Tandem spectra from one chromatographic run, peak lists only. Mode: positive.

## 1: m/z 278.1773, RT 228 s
productMz = [91.0239, 105.0415, 115.0272, 117.0431, 129.0444, 141.0455, 155.0628, 178.0570, 179.0647, 190.0579, 191.0661, 192.0716, 193.0808, 203.0673, 204.0742, 205.0828, 217.0840, 218.0917, 219.0959, 233.1162, 234.1194, 278.1769]
int = [467, 535, 175, 659, 238, 113, 371, 333, 381, 77, 999, 242, 158, 372, 344, 511, 141, 653, 113, 571, 90, 223]

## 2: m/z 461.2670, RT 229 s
productMz = [70.0312, 84.0485, 86.0657, 110.0451, 120.0549, 129.0768, 175.0953, 183.1297, 209.1162, 213.1457, 319.2310, 337.2414, 387.2279, 388.2320, 389.2434, 390.2475, 412.2778, 459.2526, 461.2667]
int = [40, 51, 106, 93, 125, 79, 44, 52, 43, 40, 61, 95, 775, 161, 999, 249, 96, 462, 623]

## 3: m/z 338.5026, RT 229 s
productMz = [70.0311, 83.0284, 84.0495, 86.0650, 102.0256, 110.0436, 112.0584, 120.0541, 129.0768, 130.0599, 136.0493, 142.0633, 147.0905, 155.0696, 156.0545, 217.1142, 226.1388, 227.1241, 231.1096, 244.1497, 248.1334, 266.1451]
int = [207, 61, 231, 76, 57, 999, 53, 177, 201, 146, 79, 63, 119, 73, 53, 84, 73, 66, 81, 331, 60, 109]

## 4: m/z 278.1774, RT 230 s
productMz = [91.0240, 105.0417, 115.0271, 117.0429, 129.0443, 141.0459, 155.0629, 178.0573, 179.0647, 190.0584, 191.0663, 192.0718, 193.0808, 203.0672, 204.0743, 205.0830, 206.0861, 217.0837, 218.0919, 219.0953, 233.1162, 278.1770]
int = [481, 547, 166, 639, 241, 99, 376, 308, 345, 92, 999, 277, 150, 383, 395, 558, 105, 140, 655, 98, 598, 225]

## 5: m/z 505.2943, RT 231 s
productMz = [70.0314, 84.0502, 86.0650, 104.0241, 110.0435, 116.0446, 120.0553, 129.0767, 136.0517, 155.0597, 183.1288, 195.0717, 226.1364, 231.1092, 266.1466, 331.1620, 389.2524, 447.2874, 448.2921, 486.2557, 503.2813, 505.2947]
int = [52, 40, 26, 29, 77, 27, 66, 90, 75, 28, 39, 23, 30, 31, 25, 22, 22, 287, 56, 23, 35, 999]

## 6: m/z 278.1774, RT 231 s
productMz = [91.0240, 105.0416, 115.0273, 117.0431, 129.0443, 141.0459, 155.0629, 178.0573, 179.0647, 191.0661, 192.0715, 193.0822, 203.0671, 204.0739, 205.0824, 206.0862, 217.0836, 218.0920, 219.0947, 233.1159, 234.1194, 278.1772]
int = [491, 548, 175, 719, 263, 94, 359, 362, 415, 999, 296, 140, 384, 344, 542, 81, 155, 642, 120, 557, 82, 226]

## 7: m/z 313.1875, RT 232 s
productMz = [70.0321, 84.0489, 86.0652, 91.0243, 93.0146, 98.9471, 110.0431, 112.0563, 120.0528, 129.0765, 130.0416, 132.0571, 134.9722, 136.0518, 156.0549, 178.0443, 185.0476, 195.0930, 214.1099, 253.1490, 271.1376, 313.1873]
int = [82, 61, 45, 17, 39, 34, 138, 22, 44, 58, 24, 17, 20, 29, 21, 20, 22, 18, 18, 17, 171, 999]

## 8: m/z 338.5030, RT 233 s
productMz = [70.0323, 84.0494, 110.0438, 120.0551, 129.0767, 130.0380, 130.0618, 136.0521, 147.0883, 155.0684, 156.0533, 184.0915, 217.1138, 226.1132, 226.1391, 231.1072, 244.1511, 245.1103, 256.9513, 266.1459, 292.9778, 313.1738]
int = [219, 203, 999, 231, 388, 69, 105, 102, 265, 121, 91, 93, 134, 86, 132, 167, 414, 76, 75, 78, 105, 74]

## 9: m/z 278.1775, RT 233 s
productMz = [84.0501, 91.0242, 105.0418, 115.0274, 117.0430, 129.0449, 141.0456, 155.0622, 178.0575, 179.0649, 191.0660, 192.0714, 193.0797, 203.0671, 204.0746, 205.0829, 206.0864, 217.0840, 218.0913, 219.0948, 233.1165, 278.1764]
int = [122, 611, 670, 189, 605, 264, 117, 353, 335, 414, 999, 327, 144, 369, 353, 609, 142, 162, 805, 139, 639, 285]

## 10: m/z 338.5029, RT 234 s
productMz = [70.0318, 84.0506, 98.9463, 102.0246, 110.0438, 111.0463, 120.0548, 129.0769, 130.0602, 147.0899, 155.0677, 156.0522, 167.0965, 175.0967, 197.1111, 217.1149, 231.1091, 244.1512, 248.1354, 266.1461, 292.9728, 296.1520]
int = [202, 174, 73, 98, 999, 57, 185, 271, 179, 175, 75, 58, 61, 69, 56, 119, 71, 299, 57, 91, 99, 57]

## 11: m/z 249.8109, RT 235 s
productMz = [70.0320, 84.0492, 86.0651, 93.0157, 98.0313, 110.0428, 111.0459, 112.0117, 112.0586, 120.0539, 124.0618, 129.0748, 130.9770, 140.0108, 148.9892, 162.0803, 167.0020, 176.0982, 195.0915, 207.0948, 231.1069, 232.1136]
int = [437, 318, 102, 169, 89, 999, 101, 100, 228, 99, 99, 127, 180, 88, 188, 101, 92, 287, 115, 119, 576, 89]

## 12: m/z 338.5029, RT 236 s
productMz = [70.0312, 84.0491, 86.0652, 98.9464, 110.0439, 111.0472, 112.0610, 120.0540, 129.0767, 130.0619, 147.0899, 156.0536, 181.1136, 217.1142, 226.1123, 226.1385, 231.1076, 244.1498, 249.1191, 266.1471, 274.9604, 292.9734]
int = [263, 269, 108, 83, 999, 64, 57, 286, 388, 101, 240, 66, 56, 91, 91, 115, 82, 345, 96, 98, 118, 153]

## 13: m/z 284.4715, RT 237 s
productMz = [70.0317, 84.0494, 95.0310, 98.9452, 110.0437, 111.0486, 120.0552, 129.0768, 130.0378, 152.0491, 156.0560, 162.0797, 169.0834, 175.0964, 185.0846, 207.1059, 211.1003, 217.0939, 228.1268, 231.1111, 235.1055, 253.1119]
int = [175, 133, 70, 48, 999, 52, 150, 74, 57, 76, 272, 99, 88, 49, 77, 64, 291, 51, 111, 54, 153, 69]

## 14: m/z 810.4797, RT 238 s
productMz = [70.0314, 86.0655, 183.1292, 184.1312, 211.1264, 229.1385, 230.1423, 372.1840, 439.2863, 441.2437, 469.2393, 470.2429, 554.3316, 582.3286]
int = [97, 50, 404, 56, 98, 999, 150, 143, 125, 60, 304, 109, 47, 73]

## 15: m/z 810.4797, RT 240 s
productMz = [70.0316, 86.0657, 183.1295, 184.1328, 211.1266, 229.1387, 230.1415, 344.1896, 372.1846, 439.2852, 441.2436, 469.2407, 470.2424, 554.3304, 582.3265]
int = [94, 72, 474, 77, 106, 999, 151, 46, 147, 141, 67, 301, 92, 47, 65]

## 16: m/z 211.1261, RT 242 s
productMz = [70.0319, 83.0270, 86.0649, 93.0143, 98.0307, 110.0435, 114.0649, 115.0261, 138.1029, 140.0260, 154.0512, 155.1314, 167.0382, 168.0468, 169.0547, 170.0569, 183.1305, 185.0509, 192.0475, 193.0568, 194.0623, 211.1253]
int = [256, 54, 93, 83, 197, 279, 73, 68, 265, 90, 253, 84, 166, 56, 999, 91, 102, 75, 46, 689, 93, 208]

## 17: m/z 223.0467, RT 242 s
productMz = [70.0317, 73.0129, 81.0145, 83.0275, 84.0493, 110.0436, 130.9735, 151.0013, 169.0130, 170.9938, 178.9443, 189.0019, 190.9819, 191.9810, 192.9796, 196.9570, 207.0143, 208.0167, 208.9932, 209.9950, 210.9928, 214.9721]
int = [95, 72, 76, 42, 80, 167, 45, 81, 151, 58, 53, 55, 592, 119, 101, 124, 697, 68, 999, 168, 142, 41]

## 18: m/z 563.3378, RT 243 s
productMz = [84.0500, 86.0641, 110.0436, 120.0536, 127.0623, 129.0761, 136.0531, 156.0542, 171.0544, 175.0965, 183.1276, 226.1018, 226.1395, 229.1359, 429.2469, 447.2845, 491.3104, 505.3305, 506.3405, 561.2861, 561.3326, 563.3380]
int = [13, 12, 25, 37, 11, 23, 12, 12, 13, 11, 9, 11, 9, 15, 10, 17, 13, 159, 37, 11, 11, 999]

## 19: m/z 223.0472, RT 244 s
productMz = [70.0319, 73.0132, 84.0501, 93.0154, 98.9462, 110.0438, 111.0482, 112.0592, 120.0581, 169.0123, 190.9819, 191.9854, 207.0136, 208.9926, 209.9935, 210.1045, 210.9945]
int = [156, 102, 125, 83, 116, 446, 83, 75, 106, 201, 652, 128, 702, 999, 156, 126, 87]

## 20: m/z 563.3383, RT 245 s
productMz = [70.0308, 86.0658, 110.0423, 113.0422, 120.0541, 129.0773, 136.0513, 155.0610, 159.0663, 171.0531, 183.1291, 195.0676, 211.1270, 225.1115, 229.1345, 244.1144, 254.1994, 503.3214, 505.3313, 506.3277, 561.3221, 563.3377]
int = [29, 32, 56, 24, 73, 69, 47, 29, 23, 32, 29, 36, 21, 20, 22, 20, 69, 31, 141, 46, 264, 999]

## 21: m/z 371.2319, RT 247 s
productMz = [84.0495, 86.0645, 98.9466, 110.0450, 120.0549, 129.0768, 144.0572, 155.0602, 156.0543, 159.0959, 211.1292, 231.1078, 252.9551, 306.1212, 329.1825, 330.1855, 355.2547, 371.2318]
int = [9, 10, 11, 48, 21, 15, 10, 8, 6, 8, 7, 10, 7, 7, 159, 40, 27, 999]

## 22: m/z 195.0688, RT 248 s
productMz = [83.0288, 110.0434, 123.0167, 138.0418, 139.0449, 195.0684]
int = [96, 300, 153, 999, 41, 259]

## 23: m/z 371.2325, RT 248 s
productMz = [84.0489, 86.0655, 110.0439, 129.0790, 159.0938, 185.1125, 199.1291, 213.1471, 239.1667, 254.1894, 329.1834, 330.1871, 355.2549, 371.2321]
int = [10, 8, 20, 7, 8, 6, 10, 8, 7, 7, 161, 39, 24, 999]

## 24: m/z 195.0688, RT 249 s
productMz = [83.0288, 109.0115, 110.0437, 123.0168, 138.0418, 195.0691]
int = [90, 57, 269, 199, 999, 228]

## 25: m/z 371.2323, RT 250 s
productMz = [70.0322, 84.0487, 110.0434, 120.0542, 129.0790, 157.0817, 159.0950, 213.1456, 329.1828, 330.1855, 355.2532, 371.2320]
int = [8, 13, 23, 16, 11, 9, 9, 9, 181, 33, 22, 999]

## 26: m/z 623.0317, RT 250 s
productMz = [269.9226, 287.9351, 289.9316, 290.9153, 291.9255, 331.9438, 333.9400, 351.9509, 353.9466, 373.9551, 393.9640, 413.9708, 415.9665, 455.9827, 457.9793, 475.9898, 477.9847, 540.0036, 541.0062, 558.0150, 623.0313]
int = [40, 43, 79, 51, 41, 111, 45, 90, 59, 46, 256, 146, 133, 182, 54, 244, 384, 999, 86, 350, 730]

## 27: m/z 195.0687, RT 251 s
productMz = [83.0288, 109.0122, 110.0436, 123.0165, 138.0417, 195.0684]
int = [87, 44, 291, 189, 999, 268]

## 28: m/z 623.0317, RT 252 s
productMz = [269.9235, 289.9308, 290.9155, 311.9370, 329.9495, 331.9434, 351.9507, 353.9480, 393.9637, 413.9698, 415.9651, 455.9828, 457.9780, 475.9906, 477.9851, 540.0034, 541.0071, 558.0154, 621.3814, 623.0309]
int = [44, 68, 47, 41, 45, 109, 97, 40, 233, 153, 131, 192, 61, 217, 392, 999, 96, 325, 102, 785]

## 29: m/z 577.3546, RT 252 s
productMz = [505.3318, 506.3352, 507.3353, 577.3549]
int = [633, 201, 36, 999]

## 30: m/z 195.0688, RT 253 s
productMz = [83.0287, 110.0435, 123.0169, 138.0417, 195.0686]
int = [75, 260, 169, 999, 221]

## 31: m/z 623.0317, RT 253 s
productMz = [125.9657, 269.9235, 287.9348, 289.9312, 290.9147, 329.9481, 331.9438, 333.9401, 351.9508, 353.9467, 393.9641, 413.9707, 415.9672, 455.9834, 457.9784, 475.9893, 477.9846, 540.0038, 541.0082, 558.0150, 621.3820, 623.0315]
int = [44, 54, 52, 73, 46, 49, 134, 48, 96, 54, 263, 149, 147, 227, 67, 237, 402, 999, 84, 368, 519, 757]

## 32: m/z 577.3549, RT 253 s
productMz = [195.0695, 505.3321, 506.3356, 507.3362, 577.3543]
int = [27, 637, 207, 31, 999]

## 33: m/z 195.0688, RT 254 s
productMz = [83.0289, 109.0123, 110.0438, 123.0168, 138.0420, 139.0449, 195.0685]
int = [89, 54, 281, 158, 999, 48, 236]

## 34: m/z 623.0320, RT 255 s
productMz = [269.9234, 287.9357, 289.9318, 291.9261, 311.9365, 329.9484, 331.9431, 351.9513, 353.9475, 393.9634, 395.9609, 413.9706, 415.9667, 455.9826, 457.9805, 475.9899, 477.9855, 540.0036, 541.0066, 558.0148, 621.3828, 623.0311]
int = [52, 48, 69, 52, 42, 42, 119, 68, 52, 232, 44, 155, 139, 185, 62, 255, 364, 999, 83, 330, 603, 734]

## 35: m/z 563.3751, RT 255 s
productMz = [84.0487, 120.0556, 129.0760, 155.0660, 503.3130, 561.3227, 563.3746]
int = [7, 6, 12, 6, 15, 106, 999]

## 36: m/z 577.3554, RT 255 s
productMz = [129.0751, 136.0517, 195.0696, 254.1964, 503.3170, 504.3200, 505.3312, 506.3354, 507.3358, 575.3394, 577.3540]
int = [30, 32, 46, 53, 186, 83, 657, 209, 50, 332, 999]

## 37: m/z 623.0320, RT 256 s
productMz = [125.9658, 269.9241, 289.9323, 290.9145, 291.9265, 329.9486, 331.9438, 351.9509, 353.9457, 373.9542, 393.9638, 413.9708, 415.9667, 455.9826, 457.9803, 475.9903, 477.9856, 540.0040, 541.0054, 558.0156, 621.3818, 623.0317]
int = [43, 50, 78, 43, 41, 52, 145, 93, 48, 45, 243, 158, 137, 201, 59, 226, 374, 999, 82, 329, 410, 664]

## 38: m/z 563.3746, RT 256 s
productMz = [86.0645, 110.0436, 120.0546, 129.0766, 136.0520, 503.3206, 561.3571, 563.3746]
int = [24, 36, 28, 36, 18, 18, 428, 999]

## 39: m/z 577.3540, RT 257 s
productMz = [110.0440, 136.0517, 503.3163, 504.3210, 505.3321, 506.3387, 575.3391, 577.3544]
int = [46, 40, 753, 195, 195, 73, 999, 278]

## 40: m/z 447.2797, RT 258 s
productMz = [70.0327, 84.0494, 98.9464, 110.0439, 120.0533, 129.0769, 136.0518, 142.0625, 143.0653, 144.0781, 155.0605, 178.0644, 195.0688, 211.1277, 254.1966, 255.2005, 256.2082, 275.1260, 276.1283, 447.2822]
int = [98, 62, 52, 129, 50, 108, 45, 999, 97, 81, 49, 50, 46, 48, 943, 262, 43, 176, 90, 127]

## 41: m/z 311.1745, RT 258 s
productMz = [70.0323, 84.0490, 110.0422, 111.0166, 120.0535, 129.0776, 130.0390, 135.0199, 153.0315, 181.1014, 191.0892, 209.0998, 210.1022, 237.0948]
int = [86, 86, 178, 140, 55, 43, 49, 44, 255, 60, 121, 999, 75, 117]

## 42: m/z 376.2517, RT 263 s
productMz = [125.0452, 126.0293, 208.1268, 209.1107, 210.1126, 218.1119, 219.0975, 274.1778, 275.1617, 276.1656, 292.1897, 293.1750, 294.1776, 302.1747, 303.1777, 358.2394, 376.2517]
int = [40, 28, 56, 231, 32, 95, 27, 16, 144, 26, 298, 184, 40, 372, 76, 33, 999]

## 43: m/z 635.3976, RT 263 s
productMz = [398.2368, 563.3752, 564.3786, 565.3837, 635.3973]
int = [17, 371, 126, 21, 999]

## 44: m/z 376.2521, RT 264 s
productMz = [125.0454, 126.0291, 191.0986, 208.1259, 209.1105, 210.1112, 218.1118, 219.0969, 274.1776, 275.1627, 276.1644, 292.1900, 293.1756, 294.1786, 302.1750, 303.1788, 358.2401, 376.2515]
int = [40, 37, 16, 87, 261, 24, 135, 44, 26, 179, 31, 376, 191, 45, 410, 92, 43, 999]

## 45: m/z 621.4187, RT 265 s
productMz = [269.9238, 289.9306, 290.9159, 311.9381, 331.9446, 351.9502, 353.9478, 393.9626, 395.9605, 413.9699, 415.9666, 455.9827, 457.9811, 475.9894, 477.9852, 478.9821, 540.0039, 541.0067, 558.0144, 559.0167, 621.4183]
int = [19, 28, 18, 17, 52, 39, 18, 84, 16, 57, 57, 80, 23, 84, 144, 18, 402, 56, 130, 18, 999]

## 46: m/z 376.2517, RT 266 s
productMz = [125.0448, 126.0295, 191.0975, 208.1275, 209.1112, 210.1146, 218.1123, 219.0959, 274.1779, 275.1622, 276.1666, 292.1897, 293.1755, 294.1780, 302.1745, 303.1776, 358.2385, 376.2512]
int = [44, 42, 23, 79, 262, 41, 131, 32, 22, 152, 31, 347, 203, 37, 385, 84, 26, 999]

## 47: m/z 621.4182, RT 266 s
productMz = [125.9653, 287.9352, 289.9316, 290.9154, 329.9471, 331.9446, 333.9396, 351.9514, 393.9629, 395.9610, 413.9701, 415.9660, 455.9823, 457.9791, 475.9898, 477.9857, 478.9826, 540.0037, 541.0070, 558.0145, 619.3674, 621.4183]
int = [28, 29, 42, 26, 25, 87, 28, 56, 123, 26, 80, 70, 114, 39, 132, 206, 26, 583, 79, 178, 65, 999]

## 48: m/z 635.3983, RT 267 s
productMz = [177.0902, 376.2529, 398.2320, 505.3282, 561.3587, 563.3751, 564.3767, 565.3754, 633.3807, 635.3977]
int = [16, 15, 28, 16, 32, 376, 147, 20, 91, 999]

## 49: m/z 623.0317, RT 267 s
productMz = [287.9356, 289.9313, 290.9148, 291.9272, 309.9404, 331.9442, 333.9390, 351.9505, 353.9440, 373.9573, 393.9636, 413.9709, 415.9650, 455.9821, 457.9774, 475.9886, 477.9842, 540.0042, 541.0053, 558.0148, 621.4181, 623.0313]
int = [44, 77, 64, 46, 43, 139, 43, 95, 49, 42, 244, 139, 154, 185, 58, 222, 394, 999, 90, 325, 991, 716]

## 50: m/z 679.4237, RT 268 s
productMz = [70.0317, 89.0292, 102.0384, 129.0779, 133.0619, 136.0523, 143.0598, 157.1090, 166.0674, 177.0937, 195.0677, 358.2115, 398.2339, 563.3733, 613.3223, 621.4188, 622.4251, 676.3953, 677.4029, 679.4249]
int = [13, 13, 12, 27, 30, 8, 11, 8, 16, 17, 12, 9, 8, 8, 8, 40, 16, 9, 44, 999]

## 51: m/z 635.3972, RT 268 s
productMz = [133.0592, 561.3592, 562.3607, 563.3710, 564.3748, 633.3817, 635.3972]
int = [60, 332, 96, 217, 107, 999, 673]

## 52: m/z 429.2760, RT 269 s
productMz = [70.0310, 86.0649, 104.9641, 110.0452, 112.0597, 120.0542, 129.0757, 130.0395, 136.0499, 158.0934, 183.1322, 195.0742, 211.1300, 231.1051, 253.0766, 302.1295, 369.1488, 373.1969, 387.2299, 388.2403, 427.2624, 429.2760]
int = [65, 61, 41, 65, 26, 95, 95, 31, 26, 31, 28, 26, 26, 22, 21, 31, 25, 27, 124, 25, 77, 999]

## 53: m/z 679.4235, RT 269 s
productMz = [86.0658, 110.0423, 129.0767, 133.0627, 144.0539, 155.0588, 177.0915, 183.1279, 195.0742, 227.0867, 229.1035, 229.1399, 331.1634, 437.1886, 437.2379, 621.4158, 648.3448, 676.4012, 677.4059, 677.8709, 679.4246]
int = [25, 24, 44, 55, 30, 16, 22, 19, 17, 24, 16, 17, 27, 57, 23, 50, 20, 16, 223, 19, 999]

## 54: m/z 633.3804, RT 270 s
productMz = [89.0294, 120.0550, 129.0765, 131.0457, 133.0593, 136.0493, 153.0786, 177.0909, 195.0705, 229.1366, 437.1896, 438.1904, 481.2555, 561.3604, 562.3639, 563.3748, 596.6803, 630.3848, 630.8896, 631.3436, 631.3997, 633.3812]
int = [90, 30, 47, 26, 66, 24, 27, 24, 54, 22, 160, 65, 24, 343, 92, 119, 24, 62, 83, 22, 33, 999]

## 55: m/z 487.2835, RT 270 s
productMz = [84.0468, 86.0644, 110.0441, 120.0539, 129.0768, 136.0522, 155.0598, 159.0714, 195.0693, 235.0961, 369.1515, 387.2302, 429.2745, 430.2838, 445.2352, 487.2825]
int = [56, 49, 124, 74, 99, 55, 47, 49, 164, 55, 38, 77, 346, 148, 71, 999]

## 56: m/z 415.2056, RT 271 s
productMz = [91.0245, 107.0572, 119.0591, 120.0621, 135.0551]
int = [61, 120, 999, 103, 134]

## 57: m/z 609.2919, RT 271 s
productMz = [107.0568, 119.0589, 120.0621, 135.0560, 138.0412, 195.0687, 196.0711, 437.1888, 607.4010]
int = [56, 575, 74, 230, 71, 999, 120, 44, 59]

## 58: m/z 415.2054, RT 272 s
productMz = [91.0237, 103.0249, 107.0564, 119.0589, 120.0607, 135.0548]
int = [58, 41, 93, 999, 103, 151]

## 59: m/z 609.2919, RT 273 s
productMz = [107.0568, 119.0592, 120.0608, 135.0559, 136.0559, 138.0410, 195.0687, 196.0709, 437.1844, 607.3542, 607.3975]
int = [47, 571, 77, 250, 48, 51, 999, 133, 60, 59, 128]

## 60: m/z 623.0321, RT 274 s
productMz = [125.9663, 269.9232, 289.9311, 290.9149, 291.9281, 329.9489, 331.9454, 333.9401, 351.9517, 353.9468, 373.9567, 393.9634, 413.9700, 415.9665, 455.9824, 457.9796, 475.9894, 477.9847, 540.0038, 541.0073, 558.0142, 623.0311]
int = [50, 46, 68, 41, 44, 48, 120, 44, 98, 47, 50, 242, 142, 159, 196, 64, 216, 401, 999, 93, 310, 730]

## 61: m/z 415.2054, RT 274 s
productMz = [91.0239, 107.0591, 110.0443, 117.0411, 119.0591, 120.0594, 129.0800, 135.0556, 409.1535]
int = [92, 130, 83, 58, 999, 95, 41, 146, 44]

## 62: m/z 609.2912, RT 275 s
productMz = [70.0333, 89.0304, 104.9628, 110.0392, 119.0588, 120.0582, 129.0804, 133.0608, 135.0558, 137.0317, 138.0396, 155.0537, 177.0911, 195.0681, 196.0735, 221.1229, 437.1869, 571.3361, 606.3489, 606.8310, 607.3428, 607.4048]
int = [47, 67, 43, 61, 478, 112, 75, 97, 216, 43, 58, 57, 70, 999, 99, 43, 49, 57, 61, 104, 95, 279]

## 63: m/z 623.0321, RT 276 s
productMz = [287.9344, 289.9306, 290.9161, 291.9275, 329.9477, 331.9432, 351.9506, 353.9471, 373.9579, 393.9629, 395.9594, 413.9712, 415.9661, 455.9817, 457.9769, 475.9898, 477.9846, 540.0038, 541.0065, 558.0141, 623.0309]
int = [50, 74, 46, 45, 45, 118, 79, 41, 42, 235, 42, 141, 121, 191, 48, 210, 382, 999, 91, 321, 744]

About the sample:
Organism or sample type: Paenibacillus
MS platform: impact HD
Study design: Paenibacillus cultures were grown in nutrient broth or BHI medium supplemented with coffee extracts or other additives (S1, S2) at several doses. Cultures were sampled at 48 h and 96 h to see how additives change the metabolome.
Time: 48 h
Medium: Nutrient Broth
Material: bacterial culture extract
Data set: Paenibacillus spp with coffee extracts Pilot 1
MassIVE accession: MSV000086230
